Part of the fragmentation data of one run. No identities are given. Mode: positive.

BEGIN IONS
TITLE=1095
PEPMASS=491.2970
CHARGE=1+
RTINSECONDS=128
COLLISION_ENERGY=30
50.002 6
59.061 100
177.815 7
332.188 7
399.701 7
END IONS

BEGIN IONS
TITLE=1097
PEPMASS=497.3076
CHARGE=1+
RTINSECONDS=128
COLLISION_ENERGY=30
54.989 6
59.061 100
60.049 6
77.059 8
92.104 9
262.039 9
END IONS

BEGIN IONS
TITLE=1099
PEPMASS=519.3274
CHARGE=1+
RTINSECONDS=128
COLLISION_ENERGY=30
59.011 7
59.061 100
83.917 8
282.986 11
511.101 9
END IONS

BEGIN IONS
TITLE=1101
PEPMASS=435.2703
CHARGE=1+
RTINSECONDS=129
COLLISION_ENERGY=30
53.018 9
59.061 100
92.100 10
92.105 14
104.993 27
247.104 10
END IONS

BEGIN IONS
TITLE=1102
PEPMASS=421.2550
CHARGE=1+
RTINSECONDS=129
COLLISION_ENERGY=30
59.061 100
63.940 12
65.040 10
65.888 9
92.101 15
92.106 14
104.883 11
121.090 12
248.007 11
255.943 14
END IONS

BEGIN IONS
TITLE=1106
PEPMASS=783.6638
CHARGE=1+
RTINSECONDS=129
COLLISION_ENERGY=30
59.061 100
92.100 3
92.105 3
END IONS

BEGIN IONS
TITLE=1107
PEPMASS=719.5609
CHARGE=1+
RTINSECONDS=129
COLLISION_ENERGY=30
59.061 10
92.101 14
116.935 9
176.222 9
264.184 11
567.520 10
675.850 11
719.561 100
END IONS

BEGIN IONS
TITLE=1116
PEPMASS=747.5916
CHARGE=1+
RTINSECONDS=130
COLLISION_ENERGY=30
69.901 2
83.062 3
83.066 5
92.102 3
196.867 3
230.019 2
407.942 3
481.338 5
747.593 100
END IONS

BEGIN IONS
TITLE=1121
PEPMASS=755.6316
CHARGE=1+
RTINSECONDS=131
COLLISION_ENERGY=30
53.035 12
59.061 100
193.838 11
301.902 11
END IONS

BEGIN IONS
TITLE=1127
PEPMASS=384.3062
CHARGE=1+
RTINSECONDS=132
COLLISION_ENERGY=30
92.101 100
92.106 56
124.851 39
236.879 41
250.236 47
END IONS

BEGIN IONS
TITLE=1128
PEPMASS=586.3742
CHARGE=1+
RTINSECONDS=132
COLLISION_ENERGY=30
59.061 50
91.055 100
102.953 12
269.315 17
END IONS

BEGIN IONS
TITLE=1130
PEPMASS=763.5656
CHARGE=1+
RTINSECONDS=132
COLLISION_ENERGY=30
57.994 25
59.061 37
77.887 24
92.103 100
93.066 26
158.133 28
273.162 28
274.081 26
429.313 30
END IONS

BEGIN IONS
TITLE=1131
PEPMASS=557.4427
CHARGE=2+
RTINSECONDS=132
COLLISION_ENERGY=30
103.324 8
105.308 8
112.028 15
245.159 30
341.237 19
378.290 100
378.791 25
415.273 11
546.980 9
633.953 10
END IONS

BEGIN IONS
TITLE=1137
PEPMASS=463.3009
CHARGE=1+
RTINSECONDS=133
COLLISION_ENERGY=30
59.061 100
104.993 52
291.272 15
322.703 18
381.299 22
END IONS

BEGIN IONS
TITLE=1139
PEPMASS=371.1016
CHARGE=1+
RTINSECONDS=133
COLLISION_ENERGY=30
59.061 71
73.048 100
91.058 82
92.104 71
98.852 26
129.055 71
268.264 53
285.009 53
314.734 31
END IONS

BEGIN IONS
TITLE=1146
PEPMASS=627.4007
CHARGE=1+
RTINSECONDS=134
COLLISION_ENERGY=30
59.061 100
179.999 4
218.302 4
291.027 4
END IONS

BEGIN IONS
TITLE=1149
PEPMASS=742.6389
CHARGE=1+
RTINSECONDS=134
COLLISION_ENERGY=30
59.061 30
61.072 21
92.102 31
101.041 30
109.101 23
157.067 100
318.833 26
341.307 30
441.338 85
607.561 27
END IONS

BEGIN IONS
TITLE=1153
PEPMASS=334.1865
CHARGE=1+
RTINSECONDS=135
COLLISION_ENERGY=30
74.028 75
97.009 82
97.065 97
101.061 100
131.960 92
271.259 99
305.355 83
END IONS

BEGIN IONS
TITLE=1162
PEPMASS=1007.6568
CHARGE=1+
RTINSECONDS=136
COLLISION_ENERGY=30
79.109 62
84.874 52
90.964 61
92.104 100
101.885 57
END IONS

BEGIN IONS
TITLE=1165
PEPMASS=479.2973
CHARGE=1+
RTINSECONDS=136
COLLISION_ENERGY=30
59.061 100
88.113 33
89.116 12
94.835 12
99.172 11
END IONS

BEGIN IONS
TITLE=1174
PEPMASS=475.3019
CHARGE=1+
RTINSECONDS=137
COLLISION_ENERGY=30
53.912 8
59.061 100
61.028 9
92.103 19
120.155 8
198.870 10
267.262 9
355.714 9
355.888 9
411.242 9
END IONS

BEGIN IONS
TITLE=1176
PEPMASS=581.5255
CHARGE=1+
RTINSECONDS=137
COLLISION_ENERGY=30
59.061 100
66.442 12
78.497 12
92.103 17
96.504 15
101.459 16
102.658 13
124.190 14
193.809 13
307.580 18
END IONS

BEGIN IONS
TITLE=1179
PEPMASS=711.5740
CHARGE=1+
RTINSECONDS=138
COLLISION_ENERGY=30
59.061 100
71.042 43
353.267 58
370.140 53
381.299 59
408.677 61
688.297 55
705.117 62
END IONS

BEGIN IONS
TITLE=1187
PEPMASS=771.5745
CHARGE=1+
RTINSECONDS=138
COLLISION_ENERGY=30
56.942 7
59.061 16
264.268 17
273.034 9
301.141 16
413.266 100
740.661 9
END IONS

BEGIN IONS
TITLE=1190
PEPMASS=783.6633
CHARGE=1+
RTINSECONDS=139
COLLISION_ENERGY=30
59.061 100
92.102 3
393.296 2
END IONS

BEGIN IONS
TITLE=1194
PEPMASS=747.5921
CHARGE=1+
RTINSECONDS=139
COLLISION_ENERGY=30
53.026 4
92.101 7
92.106 5
184.073 5
215.073 4
242.964 5
407.293 5
747.591 100
END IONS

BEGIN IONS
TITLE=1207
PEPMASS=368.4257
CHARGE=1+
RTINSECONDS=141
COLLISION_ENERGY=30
52.420 3
52.996 3
58.442 4
80.298 3
87.677 3
92.103 8
108.299 3
115.424 4
368.425 100
END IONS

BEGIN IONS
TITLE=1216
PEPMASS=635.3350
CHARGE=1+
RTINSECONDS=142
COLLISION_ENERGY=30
59.061 100
92.101 95
92.106 38
129.876 31
174.136 29
187.168 30
263.303 32
543.409 37
635.331 62
END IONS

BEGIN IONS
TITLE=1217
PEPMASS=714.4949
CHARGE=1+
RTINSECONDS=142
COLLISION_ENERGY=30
59.061 4
76.076 4
92.102 11
92.107 4
117.103 4
118.123 100
194.055 4
397.217 4
459.303 4
635.722 5
END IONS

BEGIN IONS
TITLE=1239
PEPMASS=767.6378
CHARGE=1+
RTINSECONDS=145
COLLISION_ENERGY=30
59.061 64
79.949 24
92.101 100
223.943 31
381.298 91
409.327 87
479.514 30
714.075 32
END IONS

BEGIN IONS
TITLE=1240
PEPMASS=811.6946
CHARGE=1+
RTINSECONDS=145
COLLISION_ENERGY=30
59.061 100
88.927 10
722.510 12
757.298 12
END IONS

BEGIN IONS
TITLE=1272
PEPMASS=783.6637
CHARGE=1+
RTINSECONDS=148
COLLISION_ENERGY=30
59.061 100
92.104 35
144.034 9
506.911 11
674.565 10
END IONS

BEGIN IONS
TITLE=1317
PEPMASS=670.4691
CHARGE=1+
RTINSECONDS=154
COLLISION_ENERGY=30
59.061 73
60.987 33
74.097 75
91.055 100
133.027 33
620.876 39
END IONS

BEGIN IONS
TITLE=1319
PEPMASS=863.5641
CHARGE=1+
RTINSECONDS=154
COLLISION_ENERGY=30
67.055 49
95.086 66
109.102 43
184.074 40
254.249 37
428.035 36
447.835 36
526.301 39
528.268 42
603.529 100
END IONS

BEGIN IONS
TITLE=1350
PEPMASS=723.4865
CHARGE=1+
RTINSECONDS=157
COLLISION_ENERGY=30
59.061 100
92.104 13
116.012 7
178.815 7
184.073 22
232.834 7
578.144 8
END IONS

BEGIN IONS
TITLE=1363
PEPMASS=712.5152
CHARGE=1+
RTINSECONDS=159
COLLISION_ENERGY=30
53.956 9
59.061 12
70.042 9
88.113 100
131.090 10
184.073 50
368.419 12
444.940 11
483.029 15
END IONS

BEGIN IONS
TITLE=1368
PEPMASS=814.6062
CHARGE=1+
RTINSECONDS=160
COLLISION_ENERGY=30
86.097 5
92.104 3
184.073 100
629.548 3
END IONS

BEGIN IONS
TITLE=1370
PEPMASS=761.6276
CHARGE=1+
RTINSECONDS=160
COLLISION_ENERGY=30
86.097 8
92.105 6
104.107 2
184.073 100
296.735 2
567.483 2
END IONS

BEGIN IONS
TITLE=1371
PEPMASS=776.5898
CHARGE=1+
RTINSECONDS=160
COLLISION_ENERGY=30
86.097 7
184.074 100
591.536 7
END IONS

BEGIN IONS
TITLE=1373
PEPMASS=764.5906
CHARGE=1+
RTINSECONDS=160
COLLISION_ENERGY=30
86.097 5
184.073 100
END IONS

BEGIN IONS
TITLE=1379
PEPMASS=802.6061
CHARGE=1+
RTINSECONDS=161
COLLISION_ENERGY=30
86.097 5
92.102 9
184.073 100
219.175 9
220.178 5
317.287 2
475.507 2
522.146 2
END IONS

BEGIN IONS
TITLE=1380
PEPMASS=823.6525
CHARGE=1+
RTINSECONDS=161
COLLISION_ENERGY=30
86.097 3
184.073 100
383.996 2
706.532 4
END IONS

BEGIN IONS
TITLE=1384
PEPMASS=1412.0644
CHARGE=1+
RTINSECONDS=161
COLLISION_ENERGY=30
184.074 100
204.760 5
219.006 5
296.362 5
830.882 6
864.529 5
1175.848 5
1196.097 6
END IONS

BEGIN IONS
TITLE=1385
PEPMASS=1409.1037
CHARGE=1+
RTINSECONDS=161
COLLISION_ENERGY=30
152.022 7
170.222 7
184.074 100
313.099 6
543.380 7
896.335 6
1108.486 8
1339.769 7
END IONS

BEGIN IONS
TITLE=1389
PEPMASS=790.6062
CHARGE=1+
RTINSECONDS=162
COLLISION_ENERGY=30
57.071 2
71.086 3
81.071 3
86.097 5
95.086 4
97.102 2
109.102 3
125.000 2
184.073 100
605.551 13
END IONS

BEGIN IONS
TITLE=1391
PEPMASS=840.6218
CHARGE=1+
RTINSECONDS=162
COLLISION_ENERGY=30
86.097 6
95.086 2
125.000 2
184.074 100
655.566 6
END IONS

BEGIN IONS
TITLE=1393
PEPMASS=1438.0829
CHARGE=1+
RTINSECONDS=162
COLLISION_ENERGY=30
125.000 5
184.074 100
185.077 3
732.550 3
869.479 2
END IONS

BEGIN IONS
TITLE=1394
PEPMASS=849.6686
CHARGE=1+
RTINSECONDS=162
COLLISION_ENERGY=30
86.097 4
92.105 9
184.074 100
END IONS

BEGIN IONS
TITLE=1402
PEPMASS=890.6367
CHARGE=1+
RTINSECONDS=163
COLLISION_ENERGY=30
86.097 7
92.100 3
92.106 3
125.000 2
184.073 100
185.077 2
END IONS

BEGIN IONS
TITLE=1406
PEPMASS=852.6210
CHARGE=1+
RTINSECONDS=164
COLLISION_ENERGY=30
86.097 8
92.101 16
152.993 6
176.176 5
184.074 100
185.077 10
237.798 5
261.284 6
END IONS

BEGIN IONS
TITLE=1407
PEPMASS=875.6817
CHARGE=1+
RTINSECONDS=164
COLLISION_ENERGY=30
86.097 5
125.000 2
184.074 100
758.568 2
END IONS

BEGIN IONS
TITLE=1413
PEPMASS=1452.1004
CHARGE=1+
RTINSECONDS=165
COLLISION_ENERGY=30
125.000 6
184.074 100
243.274 5
772.787 6
1197.268 7
END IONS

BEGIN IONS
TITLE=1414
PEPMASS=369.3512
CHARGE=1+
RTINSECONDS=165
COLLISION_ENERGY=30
78.895 34
92.100 49
92.106 75
95.086 42
109.102 41
147.117 38
161.133 70
175.148 34
279.056 39
369.351 100
END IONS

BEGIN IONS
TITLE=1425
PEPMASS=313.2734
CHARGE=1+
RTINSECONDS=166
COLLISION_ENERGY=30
57.071 65
59.034 38
69.093 35
71.087 47
91.055 66
92.105 52
95.086 43
143.175 42
197.804 42
313.273 100
END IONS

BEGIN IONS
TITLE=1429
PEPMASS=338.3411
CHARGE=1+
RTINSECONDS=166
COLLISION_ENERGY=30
55.978 58
56.000 64
69.948 61
107.910 74
338.341 100
END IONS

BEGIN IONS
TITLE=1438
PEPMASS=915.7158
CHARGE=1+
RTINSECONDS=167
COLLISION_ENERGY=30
67.001 5
92.104 8
184.073 100
210.040 5
273.824 6
323.081 7
646.544 6
END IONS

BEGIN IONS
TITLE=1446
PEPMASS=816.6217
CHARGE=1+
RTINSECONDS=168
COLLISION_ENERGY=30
86.097 7
125.000 3
184.073 100
END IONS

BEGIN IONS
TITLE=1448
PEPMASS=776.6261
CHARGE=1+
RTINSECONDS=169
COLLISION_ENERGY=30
60.082 3
86.097 6
92.102 10
98.918 2
147.098 3
184.074 100
186.079 3
575.821 3
643.778 2
696.664 3
END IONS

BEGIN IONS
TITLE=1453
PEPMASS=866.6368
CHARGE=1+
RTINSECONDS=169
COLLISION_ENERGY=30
61.934 3
77.887 3
86.097 7
184.073 100
185.077 4
222.016 3
250.848 3
263.071 4
373.947 4
404.967 3
END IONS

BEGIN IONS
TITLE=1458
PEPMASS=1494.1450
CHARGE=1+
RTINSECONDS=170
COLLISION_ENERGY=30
125.000 5
184.074 100
760.580 2
END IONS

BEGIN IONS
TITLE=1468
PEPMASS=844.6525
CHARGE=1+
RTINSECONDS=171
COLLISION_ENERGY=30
86.097 5
92.105 5
184.073 100
END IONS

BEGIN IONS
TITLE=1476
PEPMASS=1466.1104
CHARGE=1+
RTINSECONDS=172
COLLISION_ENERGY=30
176.228 6
184.073 100
247.911 6
294.088 6
459.131 7
END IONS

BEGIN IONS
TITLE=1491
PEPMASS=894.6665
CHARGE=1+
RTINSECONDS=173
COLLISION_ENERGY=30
75.041 4
145.987 4
175.057 4
184.074 100
END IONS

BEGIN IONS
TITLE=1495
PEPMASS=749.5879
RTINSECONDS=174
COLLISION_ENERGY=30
86.097 7
125.000 3
184.073 100
185.077 15
END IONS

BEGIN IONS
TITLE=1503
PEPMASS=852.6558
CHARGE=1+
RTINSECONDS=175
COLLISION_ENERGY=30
92.101 11
92.106 7
110.978 4
150.952 6
184.074 100
364.742 5
END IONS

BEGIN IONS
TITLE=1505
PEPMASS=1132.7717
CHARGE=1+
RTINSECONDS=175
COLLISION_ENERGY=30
92.104 38
167.874 26
262.253 100
413.778 32
568.331 33
584.471 29
932.643 43
END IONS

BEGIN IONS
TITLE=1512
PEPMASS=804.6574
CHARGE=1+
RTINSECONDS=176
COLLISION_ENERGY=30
86.097 5
92.103 8
125.000 2
184.074 100
END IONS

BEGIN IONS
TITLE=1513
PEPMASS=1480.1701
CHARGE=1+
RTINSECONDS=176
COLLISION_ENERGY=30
125.000 3
158.043 3
184.074 100
480.766 3
546.780 3
752.771 3
END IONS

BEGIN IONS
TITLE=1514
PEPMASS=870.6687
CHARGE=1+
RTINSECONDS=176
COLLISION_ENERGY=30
86.097 7
141.937 7
173.132 7
184.073 100
204.127 6
320.218 6
END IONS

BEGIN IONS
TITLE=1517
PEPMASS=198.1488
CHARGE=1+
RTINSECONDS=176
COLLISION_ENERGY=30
121.101 19
123.081 100
181.122 36
198.149 51
END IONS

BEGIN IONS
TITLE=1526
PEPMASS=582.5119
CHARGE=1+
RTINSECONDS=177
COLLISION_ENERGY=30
92.105 100
120.050 32
156.919 36
278.321 30
376.053 33
END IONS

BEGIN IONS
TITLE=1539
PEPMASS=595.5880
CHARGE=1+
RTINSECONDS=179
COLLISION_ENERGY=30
59.061 100
END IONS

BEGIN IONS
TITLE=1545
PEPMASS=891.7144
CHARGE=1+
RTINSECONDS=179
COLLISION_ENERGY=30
86.097 4
92.103 18
109.124 4
184.074 100
344.659 4
457.101 3
END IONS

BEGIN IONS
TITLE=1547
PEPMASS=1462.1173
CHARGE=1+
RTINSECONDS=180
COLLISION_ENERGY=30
173.213 25
184.073 100
211.681 21
END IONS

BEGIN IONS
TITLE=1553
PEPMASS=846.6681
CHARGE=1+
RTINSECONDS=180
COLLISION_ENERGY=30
86.097 5
92.104 2
184.074 100
END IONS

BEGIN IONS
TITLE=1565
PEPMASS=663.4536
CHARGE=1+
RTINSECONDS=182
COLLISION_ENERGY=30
55.030 4
57.071 7
92.102 2
327.077 6
383.141 21
439.204 54
495.266 100
551.329 44
607.392 12
END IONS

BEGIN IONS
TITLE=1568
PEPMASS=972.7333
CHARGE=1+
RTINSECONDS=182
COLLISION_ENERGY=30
92.101 12
252.268 8
262.253 12
264.269 100
282.279 9
306.027 5
630.616 9
681.873 5
710.468 5
761.443 5
END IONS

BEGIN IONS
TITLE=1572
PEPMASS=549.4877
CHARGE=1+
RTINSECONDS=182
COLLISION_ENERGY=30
67.055 70
69.071 75
71.086 76
81.071 98
83.086 64
85.102 74
95.086 100
265.270 83
383.737 58
549.486 82
END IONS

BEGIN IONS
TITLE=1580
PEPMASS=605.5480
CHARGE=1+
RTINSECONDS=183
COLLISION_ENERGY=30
57.071 69
67.055 67
69.071 93
71.086 58
83.086 57
92.101 100
95.086 82
97.102 55
109.102 56
605.550 68
END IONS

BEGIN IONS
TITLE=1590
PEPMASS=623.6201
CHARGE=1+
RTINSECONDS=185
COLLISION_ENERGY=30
59.061 100
92.101 3
END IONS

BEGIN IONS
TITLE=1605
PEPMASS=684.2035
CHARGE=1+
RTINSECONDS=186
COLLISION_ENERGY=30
64.939 28
73.048 48
91.058 53
92.104 31
285.008 40
313.302 36
355.071 40
359.029 100
429.085 38
682.113 41
END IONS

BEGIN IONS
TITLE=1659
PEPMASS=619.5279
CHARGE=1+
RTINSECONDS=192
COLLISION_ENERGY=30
56.924 7
59.061 16
78.093 6
84.889 7
92.102 24
393.660 8
619.526 100
END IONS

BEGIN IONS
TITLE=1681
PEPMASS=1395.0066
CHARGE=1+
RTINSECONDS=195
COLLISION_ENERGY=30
109.102 20
114.900 14
224.238 12
229.864 13
235.985 12
265.250 12
549.488 81
577.519 100
698.638 13
722.878 13
END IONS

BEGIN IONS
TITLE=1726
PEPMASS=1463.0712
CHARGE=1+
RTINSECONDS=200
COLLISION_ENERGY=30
180.778 87
247.185 82
256.302 87
591.529 95
867.744 93
1208.192 100
END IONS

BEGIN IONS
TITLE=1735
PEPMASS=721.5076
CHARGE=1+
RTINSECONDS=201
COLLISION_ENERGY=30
59.061 100
64.015 9
88.113 13
92.100 17
92.106 27
153.172 9
184.074 44
357.214 12
END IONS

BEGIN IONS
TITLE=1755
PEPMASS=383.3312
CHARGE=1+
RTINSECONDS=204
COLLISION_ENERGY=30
71.517 9
80.793 10
81.070 27
109.101 11
132.743 10
147.523 9
157.699 11
159.568 9
259.631 10
383.330 100
END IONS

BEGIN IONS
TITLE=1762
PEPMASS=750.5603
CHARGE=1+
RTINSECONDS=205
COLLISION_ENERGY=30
88.113 100
92.101 5
92.107 5
97.066 3
127.076 3
184.074 4
338.141 3
376.413 3
451.421 5
END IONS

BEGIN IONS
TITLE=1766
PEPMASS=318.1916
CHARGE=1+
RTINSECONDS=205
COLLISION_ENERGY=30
92.101 100
92.106 82
97.065 98
99.045 58
180.783 52
END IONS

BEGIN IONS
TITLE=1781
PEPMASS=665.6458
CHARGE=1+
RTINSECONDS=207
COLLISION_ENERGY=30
59.062 42
83.086 51
95.086 83
97.102 51
119.934 43
157.164 46
211.149 46
282.976 45
313.275 100
END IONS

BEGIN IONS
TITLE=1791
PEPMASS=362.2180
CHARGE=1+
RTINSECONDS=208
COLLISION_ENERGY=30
92.100 85
92.105 100
108.073 71
337.916 64
338.378 70
END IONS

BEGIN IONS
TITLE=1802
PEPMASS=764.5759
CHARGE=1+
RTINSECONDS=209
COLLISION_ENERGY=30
92.100 13
102.128 100
184.074 13
270.287 5
639.494 5
708.137 5
END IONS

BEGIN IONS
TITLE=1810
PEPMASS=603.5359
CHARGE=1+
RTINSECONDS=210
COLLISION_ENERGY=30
67.055 88
69.071 71
81.071 83
83.086 100
95.086 84
97.102 63
121.102 77
135.117 79
329.950 53
603.527 53
END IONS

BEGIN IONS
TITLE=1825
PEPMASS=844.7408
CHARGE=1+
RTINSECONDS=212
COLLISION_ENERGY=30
66.892 42
184.074 100
298.362 49
301.003 42
426.778 41
500.184 61
END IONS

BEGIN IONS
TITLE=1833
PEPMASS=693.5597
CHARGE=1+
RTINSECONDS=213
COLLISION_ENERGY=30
59.061 36
80.877 36
178.112 35
404.135 48
693.550 100
END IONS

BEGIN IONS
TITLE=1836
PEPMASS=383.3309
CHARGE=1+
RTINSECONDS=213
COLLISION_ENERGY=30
62.042 6
63.929 7
81.071 23
95.086 9
137.133 7
224.125 8
276.753 8
383.331 100
END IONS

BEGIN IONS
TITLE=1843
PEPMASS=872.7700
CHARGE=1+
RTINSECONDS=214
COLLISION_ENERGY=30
67.055 77
69.071 53
71.086 57
81.071 82
83.086 65
92.100 91
92.106 65
95.086 68
184.074 100
573.487 67
END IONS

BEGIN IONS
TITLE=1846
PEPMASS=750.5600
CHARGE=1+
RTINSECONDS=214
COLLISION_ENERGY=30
52.963 3
61.424 4
69.255 4
70.684 3
88.113 100
89.839 4
115.159 3
126.497 4
238.561 4
274.392 4
END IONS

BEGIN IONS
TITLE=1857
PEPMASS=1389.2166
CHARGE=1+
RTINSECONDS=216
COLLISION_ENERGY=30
99.882 27
162.045 23
270.262 21
338.693 24
349.808 23
369.352 100
595.146 23
1153.607 26
END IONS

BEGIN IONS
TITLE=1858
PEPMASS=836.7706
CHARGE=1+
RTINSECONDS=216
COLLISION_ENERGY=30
69.071 44
71.086 100
81.071 58
85.102 39
95.086 73
109.102 52
184.073 42
537.486 42
551.505 36
563.501 49
END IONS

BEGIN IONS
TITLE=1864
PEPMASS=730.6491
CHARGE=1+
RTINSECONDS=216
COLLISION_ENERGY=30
81.070 53
92.103 67
95.086 48
175.148 66
184.074 100
189.166 51
198.894 50
301.290 64
369.351 92
383.369 62
END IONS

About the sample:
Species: Homo sapiens
Instrument: Thermo Q Exactive Orbitrap
Strain: A375
Extract: methanol
Material: melanoma cells
Method: positive ion mode, C18 reversed phase
Sample: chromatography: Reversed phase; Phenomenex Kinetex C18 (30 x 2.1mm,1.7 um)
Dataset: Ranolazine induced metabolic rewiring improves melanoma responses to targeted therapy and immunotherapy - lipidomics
